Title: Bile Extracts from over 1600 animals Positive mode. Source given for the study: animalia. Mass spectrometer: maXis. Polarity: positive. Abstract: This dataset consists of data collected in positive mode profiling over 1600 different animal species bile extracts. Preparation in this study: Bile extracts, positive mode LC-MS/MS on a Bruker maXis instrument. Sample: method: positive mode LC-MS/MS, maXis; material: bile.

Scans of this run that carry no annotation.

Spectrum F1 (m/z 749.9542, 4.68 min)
#1 339.266|4
#2 464.281|100
#3 465.286|30
#4 466.283|8
#5 482.292|11
#6 483.299|3

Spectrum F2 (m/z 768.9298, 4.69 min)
#1 126.021|4
#2 201.164|4
#3 208.063|3
#4 339.258|5
#5 464.282|100
#6 465.286|31
#7 466.280|7
#8 482.294|10
#9 483.291|3
#10 486.264|10
#11 502.224|7
#12 504.280|10
#13 505.271|4
#14 522.285|28
#15 523.291|10
#16 524.282|3
#17 544.267|4

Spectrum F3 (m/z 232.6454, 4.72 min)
#1 95.081|11
#2 105.070|15
#3 107.086|16
#4 108.011|14
#5 121.105|13
#6 126.024|100
#7 129.082|8
#8 131.085|9
#9 133.099|13
#10 143.081|11
#11 145.102|17
#12 147.115|30
#13 148.123|9
#14 149.130|11
#15 159.120|22
#16 160.120|10
#17 161.131|31
#18 169.103|15
#19 172.116|9
#20 185.131|11
#21 187.151|9
#22 202.167|11

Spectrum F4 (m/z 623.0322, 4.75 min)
#1 269.939|5
#2 287.946|5
#3 289.940|6
#4 290.930|6
#5 309.949|5
#6 329.955|5
#7 331.951|10
#8 351.961|12
#9 353.958|6
#10 373.967|6
#11 393.970|25
#12 413.977|19
#13 415.973|12
#14 455.987|19
#15 457.981|5
#16 475.991|25
#17 477.989|39
#18 478.982|5
#19 540.008|100
#20 541.013|11
#21 558.015|27
#22 623.030|89

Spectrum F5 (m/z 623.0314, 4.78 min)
#1 245.940|4
#2 269.935|5
#3 289.940|7
#4 291.939|4
#5 331.952|13
#6 333.954|4
#7 351.961|8
#8 353.960|5
#9 373.966|4
#10 393.970|22
#11 413.977|16
#12 415.972|12
#13 455.986|19
#14 457.986|7
#15 475.996|22
#16 477.987|37
#17 478.985|5
#18 540.007|100
#19 541.009|12
#20 558.015|33
#21 559.017|5
#22 623.032|89

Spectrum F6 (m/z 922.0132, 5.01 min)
#1 414.307|3
#2 432.311|5
#3 472.146|4
#4 472.241|12
#5 472.304|100
#6 473.232|6
#7 473.300|28
#8 474.306|3
#9 474.335|4
#10 480.269|3
#11 922.014|92

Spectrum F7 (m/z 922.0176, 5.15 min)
#1 104.116|3
#2 218.885|2
#3 247.082|3
#4 250.233|2
#5 280.257|15
#6 281.273|4
#7 299.282|2
#8 331.177|2
#9 421.230|3
#10 432.324|3
#11 458.294|3
#12 471.314|2
#13 472.294|3
#14 511.263|3
#15 560.272|3
#16 571.285|3
#17 681.317|3
#18 789.999|5
#19 922.017|100

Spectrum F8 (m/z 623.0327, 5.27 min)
#1 204.971|5
#2 287.948|6
#3 289.943|7
#4 290.929|4
#5 309.944|4
#6 331.951|13
#7 349.962|5
#8 351.959|9
#9 352.945|4
#10 373.964|5
#11 393.971|23
#12 413.974|14
#13 415.974|15
#14 455.986|20
#15 457.983|6
#16 475.994|22
#17 477.986|40
#18 478.986|5
#19 540.005|100
#20 541.003|12
#21 558.015|34
#22 623.031|79

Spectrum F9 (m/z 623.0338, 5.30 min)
#1 269.936|7
#2 287.946|8
#3 289.941|6
#4 311.947|5
#5 329.957|5
#6 331.958|16
#7 333.948|5
#8 351.959|9
#9 353.961|6
#10 393.969|34
#11 413.975|17
#12 415.971|16
#13 455.984|20
#14 457.977|9
#15 475.993|25
#16 477.989|40
#17 478.989|5
#18 540.007|100
#19 541.011|13
#20 558.017|37
#21 559.013|5
#22 623.032|97

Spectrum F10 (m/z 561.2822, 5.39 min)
#1 142.939|74
#2 144.940|4
#3 160.949|6
#4 175.131|3
#5 184.076|7
#6 195.093|2
#7 201.166|3
#8 257.226|3
#9 365.316|4
#10 367.223|3
#11 383.337|3
#12 431.216|3
#13 439.314|4
#14 441.303|3
#15 441.346|4
#16 526.289|2
#17 559.159|3
#18 559.206|8
#19 559.272|23
#20 561.282|100

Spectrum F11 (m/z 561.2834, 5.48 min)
#1 141.021|3
#2 142.938|54
#3 144.936|2
#4 160.949|3
#5 213.171|2
#6 215.183|2
#7 365.311|3
#8 441.324|3
#9 441.347|3
#10 559.253|3
#11 559.281|4
#12 561.280|100

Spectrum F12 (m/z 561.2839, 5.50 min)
#1 95.090|4
#2 133.106|3
#3 142.940|71
#4 144.939|12
#5 161.138|5
#6 183.969|3
#7 184.071|14
#8 203.183|3
#9 215.172|3
#10 217.196|4
#11 255.189|4
#12 284.168|3
#13 298.200|3
#14 302.060|4
#15 439.314|3
#16 441.323|7
#17 442.348|3
#18 459.346|4
#19 464.278|4
#20 559.234|4
#21 559.268|5
#22 561.280|100

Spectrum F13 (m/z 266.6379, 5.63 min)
#1 104.107|35
#2 112.988|10
#3 125.001|20
#4 131.004|12
#5 149.013|20
#6 163.012|9
#7 166.053|7
#8 167.025|7
#9 172.955|11
#10 184.073|100
#11 185.074|10
#12 190.961|19
#13 192.955|11
#14 198.968|16
#15 216.924|8
#16 216.978|25
#17 228.978|15
#18 240.030|7
#19 240.093|14
#20 246.988|6
#21 254.993|9
#22 258.043|15

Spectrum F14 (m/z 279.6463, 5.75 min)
#1 104.107|26
#2 112.990|8
#3 125.001|10
#4 131.000|10
#5 149.016|13
#6 162.949|6
#7 167.024|13
#8 181.027|8
#9 184.074|100
#10 185.072|7
#11 190.964|14
#12 192.957|8
#13 198.965|5
#14 210.972|5
#15 216.978|18
#16 224.108|5
#17 228.977|16
#18 240.097|15
#19 244.024|6
#20 246.988|5
#21 254.991|6
#22 258.036|9

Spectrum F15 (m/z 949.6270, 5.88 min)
#1 104.108|12
#2 184.074|31
#3 478.324|7
#4 496.337|100
#5 497.342|28
#6 498.344|5

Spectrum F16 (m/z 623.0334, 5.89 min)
#1 125.998|7
#2 289.932|9
#3 309.949|6
#4 331.955|11
#5 333.949|9
#6 351.962|11
#7 352.938|7
#8 353.955|8
#9 373.970|10
#10 393.961|18
#11 413.980|15
#12 415.976|15
#13 455.989|23
#14 457.985|10
#15 475.996|20
#16 477.990|34
#17 478.987|6
#18 540.002|94
#19 541.016|14
#20 558.008|32
#21 559.023|8
#22 623.033|100

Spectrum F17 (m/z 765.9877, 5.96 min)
#1 104.107|75
#2 105.108|5
#3 146.982|6
#4 184.073|70
#5 258.111|6
#6 367.341|4
#7 459.167|5
#8 459.241|35
#9 460.248|10
#10 485.221|7
#11 485.266|6
#12 496.338|72
#13 497.292|5
#14 497.336|16
#15 498.349|7
#16 518.240|10
#17 518.318|100
#18 519.321|29
#19 520.333|8
#20 522.349|6
#21 544.334|11
#22 545.297|4

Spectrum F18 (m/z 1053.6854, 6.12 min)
#1 104.107|98
#2 184.075|22
#3 473.263|30
#4 474.271|8
#5 485.148|4
#6 485.264|34
#7 486.212|5
#8 486.264|12
#9 487.278|5
#10 510.351|4
#11 518.323|14
#12 519.263|4
#13 519.316|4
#14 522.354|40
#15 523.352|10
#16 524.370|6
#17 532.334|100
#18 533.342|18
#19 544.335|97
#20 545.337|33
#21 546.347|10
#22 1053.683|7

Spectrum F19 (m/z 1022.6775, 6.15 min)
#1 104.108|20
#2 184.074|66
#3 185.077|5
#4 407.328|3
#5 473.268|4
#6 492.341|6
#7 496.335|7
#8 497.348|3
#9 505.292|6
#10 510.207|4
#11 510.353|100
#12 511.356|27
#13 512.355|4
#14 518.323|10
#15 522.228|3
#16 522.355|82
#17 523.357|22
#18 524.367|6
#19 532.338|9
#20 544.322|4
#21 1019.704|5
#22 1020.705|4

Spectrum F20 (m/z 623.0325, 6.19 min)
#1 184.078|6
#2 287.939|7
#3 289.944|8
#4 331.954|16
#5 333.960|5
#6 351.962|12
#7 353.950|8
#8 391.981|6
#9 393.968|20
#10 395.966|9
#11 411.976|5
#12 413.971|16
#13 415.968|15
#14 455.988|22
#15 457.973|6
#16 475.995|29
#17 477.992|45
#18 478.989|9
#19 540.007|100
#20 540.994|13
#21 558.017|32
#22 623.034|96

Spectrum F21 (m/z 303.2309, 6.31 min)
#1 104.108|21
#2 105.072|13
#3 109.101|8
#4 117.068|9
#5 119.086|14
#6 125.000|21
#7 131.089|10
#8 141.057|9
#9 145.101|19
#10 147.122|9
#11 157.098|8
#12 159.116|13
#13 161.134|8
#14 173.097|9
#15 181.025|16
#16 183.120|9
#17 184.074|100
#18 187.113|10
#19 190.963|9
#20 216.978|21
#21 240.097|25
#22 241.104|8

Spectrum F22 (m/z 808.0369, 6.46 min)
#1 104.107|36
#2 184.071|6
#3 487.279|32
#4 488.284|8
#5 546.349|100
#6 547.354|31
#7 548.359|5

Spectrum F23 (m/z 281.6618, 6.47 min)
#1 104.107|33
#2 124.997|9
#3 130.998|6
#4 149.020|22
#5 150.031|5
#6 163.016|6
#7 167.026|6
#8 172.951|7
#9 178.052|5
#10 181.016|5
#11 181.045|6
#12 184.076|100
#13 190.965|14
#14 192.965|6
#15 198.967|7
#16 210.959|9
#17 212.991|5
#18 216.978|28
#19 228.975|13
#20 240.096|5
#21 244.015|7
#22 246.986|10

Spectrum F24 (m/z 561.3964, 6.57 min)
#1 97.031|1
#2 98.102|1
#3 104.106|14
#4 110.098|2
#5 142.943|1
#6 143.088|1
#7 146.983|9
#8 184.070|5
#9 198.983|1
#10 222.014|1
#11 355.314|6
#12 356.334|1
#13 363.295|1
#14 457.281|1
#15 461.273|1
#16 477.215|3
#17 479.222|1
#18 501.288|25
#19 502.255|2
#20 502.297|8
#21 504.259|1
#22 561.396|100

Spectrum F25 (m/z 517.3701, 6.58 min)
#1 104.107|3
#2 113.060|1
#3 126.023|2
#4 146.982|7
#5 171.131|1
#6 177.136|1
#7 184.034|2
#8 184.075|6
#9 190.886|1
#10 211.140|1
#11 217.154|1
#12 313.274|4
#13 316.339|1
#14 337.252|2
#15 349.189|1
#16 459.143|2
#17 459.242|17
#18 460.253|6
#19 463.285|1
#20 475.276|1
#21 495.232|1
#22 517.367|100

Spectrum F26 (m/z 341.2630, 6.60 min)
#1 129.054|5
#2 143.091|5
#3 160.083|6
#4 174.097|6
#5 184.053|5
#6 255.998|5
#7 283.259|35
#8 341.266|100

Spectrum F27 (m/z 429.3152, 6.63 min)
#1 112.996|8
#2 152.113|8
#3 164.899|6
#4 171.115|5
#5 246.994|5
#6 311.302|6
#7 368.994|6
#8 429.316|100

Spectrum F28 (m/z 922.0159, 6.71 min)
#1 104.104|13
#2 135.048|5
#3 142.943|7
#4 184.065|6
#5 301.127|7
#6 312.922|5
#7 421.235|7
#8 546.357|7
#9 547.351|10
#10 581.449|5
#11 646.178|5
#12 663.184|6
#13 922.016|100

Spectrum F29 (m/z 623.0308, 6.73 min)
#1 267.944|6
#2 283.017|8
#3 291.937|7
#4 322.269|37
#5 323.275|10
#6 329.956|6
#7 331.955|11
#8 351.955|11
#9 352.944|6
#10 353.952|7
#11 393.974|25
#12 413.977|15
#13 415.970|8
#14 455.987|20
#15 457.980|8
#16 475.991|22
#17 477.987|40
#18 540.004|89
#19 541.013|11
#20 558.014|31
#21 559.015|6
#22 623.034|100

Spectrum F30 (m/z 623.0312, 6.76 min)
#1 125.992|6
#2 269.939|5
#3 289.939|8
#4 290.925|5
#5 322.272|18
#6 331.949|9
#7 333.941|5
#8 349.966|7
#9 351.960|11
#10 353.952|5
#11 373.965|6
#12 393.972|22
#13 413.978|14
#14 415.971|14
#15 455.979|23
#16 457.981|7
#17 475.998|26
#18 477.988|32
#19 540.009|93
#20 541.012|8
#21 558.015|34
#22 623.030|100

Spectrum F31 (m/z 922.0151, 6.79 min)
#1 104.110|6
#2 135.000|6
#3 146.973|6
#4 184.069|5
#5 186.083|5
#6 292.907|6
#7 301.132|9
#8 304.089|5
#9 319.229|5
#10 366.143|5
#11 421.221|5
#12 453.212|5
#13 465.216|5
#14 487.250|8
#15 518.310|7
#16 538.252|5
#17 546.363|5
#18 548.217|5
#19 570.510|8
#20 599.506|10
#21 789.998|6
#22 922.025|100

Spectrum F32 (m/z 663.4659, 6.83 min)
#1 98.989|1
#2 104.070|1
#3 104.107|3
#4 107.055|1
#5 134.996|1
#6 157.113|1
#7 184.077|1
#8 237.021|1
#9 329.240|1
#10 485.259|1
#11 487.220|1
#12 487.261|1
#13 487.292|1
#14 621.994|1
#15 663.465|100

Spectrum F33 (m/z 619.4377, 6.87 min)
#1 184.076|3
#2 204.980|3
#3 289.939|3
#4 329.958|3
#5 331.956|5
#6 349.961|3
#7 351.957|5
#8 353.955|3
#9 373.974|2
#10 393.965|14
#11 413.980|7
#12 415.977|6
#13 455.980|9
#14 457.990|3
#15 475.995|13
#16 477.989|17
#17 478.984|3
#18 540.007|50
#19 541.014|3
#20 558.013|12
#21 559.030|3
#22 619.438|100

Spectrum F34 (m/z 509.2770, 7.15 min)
#1 104.104|2
#2 124.988|3
#3 153.133|3
#4 161.139|2
#5 177.936|2
#6 184.076|22
#7 184.169|2
#8 194.113|2
#9 295.197|2
#10 373.175|5
#11 373.214|4
#12 376.173|2
#13 398.150|2
#14 453.216|12
#15 454.214|5
#16 455.231|2
#17 463.302|2
#18 489.217|2
#19 509.279|100

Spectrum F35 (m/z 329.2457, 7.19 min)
#1 95.086|27
#2 105.070|65
#3 107.084|39
#4 117.070|49
#5 119.087|72
#6 121.101|40
#7 129.070|33
#8 131.086|100
#9 133.101|78
#10 135.116|30
#11 143.084|34
#12 145.100|67
#13 147.117|63
#14 159.118|72
#15 161.132|46
#16 171.115|34
#17 173.134|54
#18 175.150|39
#19 187.150|38
#20 201.163|28
#21 215.177|34
#22 329.243|79

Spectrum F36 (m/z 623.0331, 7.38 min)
#1 204.975|5
#2 274.933|5
#3 289.950|12
#4 290.923|6
#5 292.921|7
#6 329.950|6
#7 331.954|10
#8 351.964|10
#9 393.969|17
#10 395.964|6
#11 413.979|15
#12 415.977|15
#13 455.987|13
#14 457.984|6
#15 475.993|18
#16 477.996|33
#17 540.007|100
#18 540.979|6
#19 541.013|11
#20 558.017|31
#21 602.025|6
#22 623.033|96

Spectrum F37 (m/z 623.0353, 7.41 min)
#1 208.968|6
#2 245.939|6
#3 269.938|7
#4 287.949|9
#5 289.952|5
#6 331.959|13
#7 351.957|7
#8 353.958|6
#9 373.966|7
#10 393.916|7
#11 393.970|28
#12 413.974|25
#13 415.975|18
#14 455.988|17
#15 457.980|8
#16 475.998|20
#17 477.986|36
#18 539.907|8
#19 540.007|100
#20 541.012|10
#21 558.018|32
#22 623.032|94

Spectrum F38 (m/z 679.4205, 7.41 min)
#1 172.990|2
#2 184.073|3
#3 270.076|2
#4 301.173|2
#5 325.205|2
#6 342.286|2
#7 352.943|2
#8 375.169|2
#9 402.235|2
#10 417.094|2
#11 445.232|2
#12 487.266|3
#13 537.473|3
#14 676.486|2
#15 677.402|3
#16 679.414|100

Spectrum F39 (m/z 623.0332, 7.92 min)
#1 182.968|10
#2 204.976|15
#3 269.937|8
#4 287.946|9
#5 289.946|12
#6 311.942|12
#7 329.957|12
#8 331.949|14
#9 351.968|15
#10 391.981|9
#11 393.967|25
#12 413.977|22
#13 415.937|9
#14 415.974|23
#15 455.986|28
#16 457.987|13
#17 475.992|34
#18 477.990|52
#19 540.009|100
#20 541.008|17
#21 558.013|32
#22 623.031|98

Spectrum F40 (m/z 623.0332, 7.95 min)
#1 125.993|10
#2 206.971|10
#3 247.935|9
#4 248.981|8
#5 287.946|10
#6 289.939|10
#7 291.936|10
#8 331.952|16
#9 351.944|12
#10 353.951|9
#11 391.970|9
#12 393.969|35
#13 413.973|25
#14 415.971|20
#15 455.983|23
#16 457.988|18
#17 475.990|24
#18 477.987|41
#19 540.003|100
#20 541.010|15
#21 558.014|37
#22 623.034|89

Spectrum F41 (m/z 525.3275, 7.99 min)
#1 104.109|28
#2 135.005|9
#3 148.008|6
#4 157.108|5
#5 183.983|5
#6 184.033|11
#7 184.074|100
#8 185.075|12
#9 240.268|6
#10 250.248|7
#11 264.251|6
#12 341.305|34
#13 358.307|6
#14 476.506|7
#15 477.531|6
#16 482.234|6
#17 488.520|6
#18 505.521|6
#19 506.527|35
#20 507.523|11
#21 509.544|5
#22 525.325|13

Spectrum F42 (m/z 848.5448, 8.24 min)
#1 109.103|7
#2 146.981|68
#3 184.072|24
#4 200.946|6
#5 575.465|11
#6 575.501|20
#7 576.522|8
#8 597.414|18
#9 597.482|54
#10 598.486|13
#11 599.486|8
#12 721.479|54
#13 722.364|7
#14 722.419|7
#15 722.485|16
#16 722.569|7
#17 723.493|9
#18 780.560|100
#19 781.483|16
#20 781.555|45
#21 782.567|20
#22 783.570|10

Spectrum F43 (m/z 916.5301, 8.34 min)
#1 146.983|93
#2 184.079|10
#3 200.954|9
#4 259.145|12
#5 259.172|20
#6 575.473|7
#7 575.515|9
#8 576.507|7
#9 595.488|6
#10 597.439|15
#11 597.488|38
#12 598.493|17
#13 639.431|7
#14 721.472|36
#15 722.485|17
#16 723.495|10
#17 742.529|8
#18 780.333|7
#19 780.438|12
#20 780.557|100
#21 781.551|40
#22 782.558|22

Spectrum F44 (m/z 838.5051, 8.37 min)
#1 146.980|100
#2 158.968|14
#3 184.071|71
#4 226.952|26
#5 563.540|11
#6 570.536|9
#7 575.394|13
#8 575.448|10
#9 575.494|19
#10 576.486|10
#11 597.484|31
#12 598.495|18
#13 709.505|20
#14 710.490|10
#15 711.532|10
#16 721.403|14
#17 721.486|25
#18 722.478|16
#19 723.470|9
#20 768.585|21
#21 780.557|51
#22 781.558|27

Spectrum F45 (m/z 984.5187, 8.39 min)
#1 146.982|37
#2 184.059|6
#3 200.957|6
#4 226.954|8
#5 244.977|7
#6 311.921|6
#7 575.494|8
#8 597.447|12
#9 597.492|20
#10 598.508|10
#11 672.481|6
#12 683.530|9
#13 721.476|29
#14 722.470|15
#15 722.518|9
#16 723.482|12
#17 780.385|8
#18 780.547|100
#19 781.496|19
#20 781.553|29
#21 782.559|11
#22 849.573|15

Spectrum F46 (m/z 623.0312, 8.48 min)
#1 226.949|9
#2 287.949|8
#3 289.931|13
#4 290.922|7
#5 291.940|15
#6 329.957|12
#7 331.953|12
#8 333.952|8
#9 351.965|13
#10 371.976|9
#11 393.967|38
#12 395.970|8
#13 413.981|22
#14 415.968|15
#15 455.987|31
#16 457.980|11
#17 475.988|39
#18 477.995|24
#19 540.006|100
#20 541.003|16
#21 558.017|42
#22 623.030|75

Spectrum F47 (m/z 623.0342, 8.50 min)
#1 142.940|5
#2 168.004|9
#3 204.973|4
#4 245.928|5
#5 264.270|5
#6 287.956|5
#7 289.934|5
#8 290.916|7
#9 310.942|5
#10 331.946|12
#11 333.947|6
#12 351.959|9
#13 393.962|15
#14 413.981|14
#15 415.980|13
#16 455.983|11
#17 475.992|11
#18 477.988|41
#19 540.009|75
#20 541.011|10
#21 558.018|20
#22 623.032|100

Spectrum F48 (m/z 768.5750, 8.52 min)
#1 146.981|24
#2 184.073|100
#3 203.181|4
#4 341.302|11
#5 563.541|11
#6 585.522|6
#7 627.534|16
#8 628.540|6
#9 709.514|22
#10 710.471|5
#11 710.519|8
#12 768.585|11

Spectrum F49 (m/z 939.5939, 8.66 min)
#1 146.981|1
#2 184.073|1
#3 219.147|1
#4 219.182|1
#5 226.944|1
#6 528.304|1
#7 625.520|1
#8 661.388|1
#9 742.576|1
#10 743.551|1
#11 780.564|1
#12 781.537|1
#13 806.575|1
#14 937.575|2
#15 939.595|100

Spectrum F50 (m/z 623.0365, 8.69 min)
#1 200.954|8
#2 216.920|13
#3 226.953|14
#4 331.951|17
#5 341.206|14
#6 351.951|14
#7 353.947|9
#8 374.949|7
#9 393.929|8
#10 393.972|15
#11 413.973|16
#12 415.981|14
#13 455.924|7
#14 455.974|16
#15 457.997|7
#16 475.999|25
#17 477.978|27
#18 540.005|100
#19 541.004|9
#20 558.009|33
#21 559.037|8
#22 623.029|86

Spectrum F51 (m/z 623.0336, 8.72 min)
#1 125.990|9
#2 216.928|16
#3 226.948|16
#4 289.948|12
#5 292.922|11
#6 329.958|10
#7 331.949|16
#8 341.209|9
#9 353.963|9
#10 393.970|21
#11 413.970|14
#12 416.006|9
#13 455.978|19
#14 457.978|13
#15 476.003|25
#16 477.919|10
#17 477.994|55
#18 539.892|10
#19 540.006|98
#20 541.007|15
#21 558.014|31
#22 623.029|100

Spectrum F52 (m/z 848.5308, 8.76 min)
#1 146.980|100
#2 174.958|14
#3 184.080|7
#4 200.954|16
#5 216.921|8
#6 218.921|15
#7 226.946|10
#8 244.971|7
#9 465.218|8
#10 575.507|24
#11 576.506|13
#12 597.399|11
#13 597.484|48
#14 598.497|13
#15 721.323|7
#16 721.378|8
#17 721.481|71
#18 722.484|23
#19 723.452|12
#20 780.552|100
#21 781.553|32
#22 782.573|26

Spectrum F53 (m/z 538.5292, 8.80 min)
#1 132.985|2
#2 148.003|3
#3 200.954|18
#4 206.896|2
#5 226.930|3
#6 234.942|2
#7 256.260|3
#8 264.273|3
#9 280.268|2
#10 311.293|5
#11 336.797|3
#12 336.927|4
#13 354.814|3
#14 408.926|2
#15 535.257|3
#16 536.272|3
#17 538.535|100

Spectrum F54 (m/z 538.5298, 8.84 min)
#1 147.999|3
#2 200.953|31
#3 202.976|3
#4 206.896|4
#5 262.253|4
#6 264.276|6
#7 265.274|4
#8 536.521|4
#9 538.531|100

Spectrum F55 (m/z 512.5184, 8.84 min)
#1 113.098|6
#2 142.941|14
#3 159.128|6
#4 163.138|5
#5 184.871|7
#6 184.890|12
#7 283.262|15
#8 424.391|6
#9 512.513|100

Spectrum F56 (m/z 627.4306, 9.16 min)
#1 132.966|6
#2 148.948|5
#3 158.963|20
#4 175.155|5
#5 200.953|24
#6 216.916|20
#7 218.912|7
#8 226.955|28
#9 286.039|7
#10 297.287|6
#11 311.264|5
#12 311.285|5
#13 323.123|6
#14 323.198|29
#15 325.189|6
#16 325.218|8
#17 347.193|12
#18 349.213|100
#19 350.212|8
#20 353.240|6
#21 371.226|6
#22 625.456|12

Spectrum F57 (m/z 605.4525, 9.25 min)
#1 161.138|5
#2 279.240|6
#3 321.190|8
#4 321.241|12
#5 322.242|9
#6 323.148|7
#7 323.193|50
#8 323.269|6
#9 324.137|8
#10 324.167|6
#11 324.198|9
#12 325.134|7
#13 325.211|100
#14 326.217|23
#15 327.228|9
#16 602.430|5
#17 603.481|26

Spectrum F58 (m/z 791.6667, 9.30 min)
#1 95.088|6
#2 146.984|10
#3 184.076|37
#4 185.076|7
#5 185.996|6
#6 191.029|7
#7 200.951|11
#8 226.951|14
#9 326.205|7
#10 373.211|7
#11 407.325|100
#12 408.325|28
#13 409.334|8
#14 425.308|18
#15 425.340|37
#16 426.275|5
#17 426.348|9
#18 735.468|5
#19 735.537|5
#20 736.541|6
#21 788.476|5
#22 788.542|6

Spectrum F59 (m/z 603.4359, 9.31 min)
#1 200.957|3
#2 216.922|5
#3 301.205|4
#4 319.209|5
#5 320.216|5
#6 322.174|3
#7 323.195|72
#8 324.196|18
#9 325.206|100
#10 326.209|13
#11 327.224|8
#12 328.895|4
#13 344.316|3
#14 347.196|8
#15 348.198|3
#16 431.379|3
#17 600.477|3
#18 601.369|4
#19 601.484|7

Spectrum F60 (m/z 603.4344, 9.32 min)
#1 135.003|7
#2 158.960|5
#3 200.952|16
#4 216.921|4
#5 270.983|10
#6 271.991|4
#7 299.198|4
#8 319.223|6
#9 321.182|5
#10 323.199|90
#11 324.199|12
#12 325.209|100
#13 326.214|20
#14 327.216|10
#15 336.917|5
#16 347.168|4
#17 600.540|4
#18 601.423|5
#19 601.478|13
#20 601.530|12

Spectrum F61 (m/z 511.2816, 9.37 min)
#1 142.938|100
#2 185.044|5
#3 218.920|6
#4 256.260|7
#5 257.267|5
#6 283.260|6
#7 472.347|6
#8 508.585|12
#9 509.575|5

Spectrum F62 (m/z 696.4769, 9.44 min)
#1 349.209|5
#2 560.499|100
#3 561.506|33
#4 562.507|10

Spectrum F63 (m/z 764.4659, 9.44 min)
#1 146.986|6
#2 158.966|100
#3 164.013|7
#4 164.926|5
#5 184.032|4
#6 184.075|32
#7 185.048|3
#8 185.082|5
#9 216.924|5
#10 225.104|3
#11 226.953|67
#12 231.059|3
#13 349.210|5
#14 560.500|33
#15 561.466|5
#16 561.515|14
#17 562.514|5
#18 586.505|4
#19 629.475|4
#20 709.495|9
